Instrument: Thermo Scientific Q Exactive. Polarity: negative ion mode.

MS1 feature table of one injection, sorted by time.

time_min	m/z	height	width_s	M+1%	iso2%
2.40	183.999	5.3e4	19	-	-
2.40	222.010	5.3e4	17	-	-
2.40	110.917	5.0e4	13	-	-
2.40	178.950	4.9e4	14	-	-
2.40	353.987	4.7e4	12	-	-
2.40	237.003	4.6e4	18	-	-
2.40	176.952	3.8e4	13	-	-
2.40	461.991	3.8e4	12	-	-
2.40	407.989	3.4e4	12	-	-
2.41	74.940	2.5e5	15	-	-
2.41	108.920	1.4e5	13	-	-
2.41	301.983	1.4e5	13	-	-
2.41	299.986	5.7e4	12	-	-
2.42	123.949	2.8e5	14	-	-
2.43	330.481	2.3e5	12	-	-
2.43	355.984	1.2e5	12	-	-
2.43	354.986	1.1e5	12	-	-
2.43	250.976	1.0e5	12	-	-
2.43	357.982	6.8e4	10	-	-
2.43	305.977	4.5e4	12	-	-
2.43	383.485	3.4e4	11	-	-
2.43	694.001	3.1e4	12	-	-
2.44	460.992	6.4e4	13	-	-
2.44	171.004	5.1e4	16	-	-
2.44	497.659	4.2e4	8	-	-
2.44	276.932	3.9e4	30	-	-
2.44	148.864	3.6e4	37	-	-
2.44	489.491	3.4e4	10	-	-
2.44	515.992	3.3e4	10	-	-
2.45	331.480	1.3e5	12	-	-
2.45	198.934	4.9e4	20	-	-
2.45	498.325	4.6e4	10	-	-
2.45	302.928	4.3e4	26	-	-
2.45	302.981	3.4e4	12	-	-
2.45	258.975	3.3e4	21	-	-
2.45	367.243	3.2e4	24	-	-
2.45	326.487	3.1e4	11	-	-
2.46	356.983	1.2e5	13	-	-
2.46	100.040	7.6e4	25	-	-
2.46	358.980	4.1e4	12	-	-
2.46	499.656	4.0e4	11	-	-
2.46	349.996	3.4e4	15	-	-
2.46	235.006	3.4e4	16	-	-
2.46	226.005	3.3e4	17	-	-
2.47	102.020	7.1e4	13	-	-
2.47	129.039	6.6e4	16	-	-
2.47	202.929	3.2e4	18	-	-
2.48	144.030	1.8e5	24	-	-
2.48	365.246	1.1e5	24	-	-
2.48	108.902	8.1e4	39	-	-
2.49	103.004	3.2e4	12	-	-
2.50	144.870	1.2e5	40	-	-
2.50	108.030	1.1e5	18	-	-
2.50	123.049	4.7e4	22	-	-
2.51	96.922	2.4e5	41	-	-
2.51	168.914	6.4e4	38	-	-
2.51	110.899	6.0e4	39	-	-
2.51	170.911	3.8e4	39	-	-
2.52	144.012	3.5e5	7	-	-
2.52	152.002	1.4e5	6	-	-
2.52	158.082	8.7e4	52	-	-
2.52	77.015	7.1e4	38	-	-
2.52	139.985	6.5e4	9	-	-
2.52	163.988	5.5e4	8	-	-
2.52	208.935	4.5e4	9	-	-
2.52	162.023	4.5e4	6	-	-
2.52	207.994	3.4e4	10	-	-
2.53	88.004	2.7e5	29	-	-
2.53	278.938	8.0e4	38	-	-
2.53	200.961	6.4e4	4	-	-
2.53	208.991	4.7e4	9	-	-
2.53	277.941	3.6e4	38	-	-
2.54	252.941	2.8e5	5	-	-
2.54	99.009	1.9e5	5	-	-
2.54	197.958	1.7e5	39	-	-
2.54	173.968	1.6e5	4	-	-
2.54	190.037	1.5e5	7	-	-
2.54	192.958	1.5e5	47	-	-
2.54	160.935	1.2e5	4	-	-
2.54	112.999	1.2e5	32	-	-
2.54	199.954	7.6e4	39	-	-
2.54	251.945	7.0e4	4	-	-
2.54	234.931	5.0e4	4	-	-
2.54	239.021	4.7e4	6	-	-
2.54	132.946	4.7e4	10	-	-
2.54	176.981	4.6e4	17	-	-
2.54	194.956	4.5e4	14	-	-
2.54	200.951	4.1e4	39	-	-
2.54	159.939	4.0e4	2	-	-
2.54	180.860	3.4e4	7	-	-
2.55	302.066	2.5e5	6	-	-
2.55	150.056	2.4e5	17	9	-
2.55	279.039	2.3e5	6	-	-
2.55	128.892	2.3e5	7	16	106
2.55	93.035	1.4e5	8	-	-
2.55	319.140	1.3e5	6	-	-
2.55	254.939	1.1e5	5	-	-
2.55	257.819	1.0e5	4	-	-
2.55	255.822	8.7e4	4	-	-
2.55	243.062	6.5e4	6	-	-
2.55	279.233	6.0e4	55	-	-
2.55	326.111	5.3e4	10	-	-
2.55	194.906	5.2e4	4	-	-
2.55	218.965	4.6e4	10	-	-
2.55	253.942	4.2e4	4	-	-
2.55	259.816	3.6e4	2	-	-
2.55	170.082	3.5e4	33	-	-
2.55	356.915	3.5e4	36	-	-
2.55	210.931	3.2e4	8	-	-
2.56	94.965	1.6e5	12	-	-
2.56	137.024	1.4e5	183	-	-
2.56	330.919	1.2e5	8	-	-
2.56	79.957	1.0e5	7	-	-
2.56	132.886	8.7e4	7	-	-
2.56	150.887	8.0e4	9	-	-
2.56	258.921	5.9e4	8	-	-
2.57	130.996	3.0e5	4	-	-
2.57	166.835	2.2e5	5	-	-
2.57	159.905	1.8e5	4	-	-
2.57	164.838	1.7e5	6	-	-
2.57	307.112	1.5e5	5	-	-
2.57	166.836	1.3e5	5	-	-
2.57	281.036	8.8e4	5	-	-
2.57	304.063	8.7e4	5	-	-
2.57	168.832	7.3e4	5	-	-
2.57	261.055	6.8e4	5	-	-
2.57	165.837	6.6e4	14	-	-
2.57	138.056	6.3e4	12	-	-
2.57	132.993	4.5e4	4	-	-
2.57	173.004	4.5e4	10	-	-
2.57	276.978	4.1e4	5	-	-
2.57	329.922	4.0e4	7	-	-
2.57	288.018	3.5e4	4	-	-
2.58	322.077	3.7e5	4	-	-
2.58	223.029	3.4e5	6	-	-
2.58	225.026	3.3e5	5	-	-
2.58	130.957	1.2e5	35	-	-
2.58	122.976	1.1e5	5	-	-
2.58	119.976	1.1e5	8	-	-
2.58	204.043	1.0e5	7	-	-
2.58	321.081	8.9e4	4	-	-
2.58	97.965	7.8e4	5	-	-
2.58	319.056	5.5e4	5	-	-
2.58	165.981	5.4e4	5	-	-
2.58	155.046	4.6e4	6	-	-
2.58	237.080	4.1e4	9	-	-
2.58	223.997	4.0e4	5	-	-
2.58	206.040	3.8e4	6	-	-
2.58	176.997	3.7e4	3	-	-
2.58	230.997	3.2e4	4	-	-
2.59	98.967	3.5e5	9	-	-
2.59	99.009	2.9e5	5	-	-
2.59	124.988	2.5e5	7	-	-
2.59	112.988	2.2e5	9	-	-
2.59	171.832	1.7e5	7	-	-
2.59	111.009	1.6e5	6	-	-
2.59	280.076	1.4e5	3	-	-
2.59	191.020	1.2e5	9	-	-
2.59	243.103	1.0e5	4	-	-
2.59	145.014	8.8e4	10	-	-
2.59	186.925	7.1e4	4	-	-
2.59	166.833	6.4e4	10	-	-
2.59	169.070	6.2e4	13	-	-
2.59	215.104	4.9e4	4	-	-
2.59	132.954	4.5e4	35	-	-
2.59	205.072	4.3e4	6	-	-
2.59	317.059	4.1e4	5	-	-
2.59	229.108	3.9e4	8	-	-
2.59	83.050	3.8e4	3	-	-
2.59	293.078	3.8e4	4	-	-
2.59	151.061	3.6e4	10	-	-
2.59	219.100	3.5e4	4	-	-
2.60	132.900	2.6e5	5	-	-
2.60	146.082	2.4e5	4	-	-
2.60	166.051	1.8e5	18	-	-
2.60	158.847	1.7e5	9	-	-
2.60	174.839	1.3e5	6	-	-
2.60	236.005	1.3e5	29	-	-
2.60	213.052	1.1e5	11	-	-
2.60	83.001	7.2e4	19	-	-
2.60	156.018	6.9e4	5	-	-
2.60	250.048	6.0e4	5	-	-
2.60	130.992	5.6e4	8	-	-
2.60	332.916	5.6e4	9	-	-
2.60	153.030	4.4e4	34	-	-
2.60	191.858	4.0e4	5	-	-
2.60	162.982	3.7e4	15	-	-
2.60	252.045	3.6e4	4	-	-
2.60	349.187	3.1e4	4	-	-
2.61	126.905	3.0e5	6	-	-
2.61	154.869	9.7e4	8	-	-
2.61	171.831	9.1e4	6	-	-
2.61	157.863	8.2e4	8	-	-
2.61	152.884	8.2e4	10	-	-
2.61	156.866	5.9e4	8	-	-
2.61	211.036	5.1e4	12	-	-
2.61	138.890	4.4e4	4	-	-
2.61	118.030	3.3e4	32	-	-
2.62	173.829	7.5e4	6	-	-
2.62	91.031	7.0e4	4	-	-
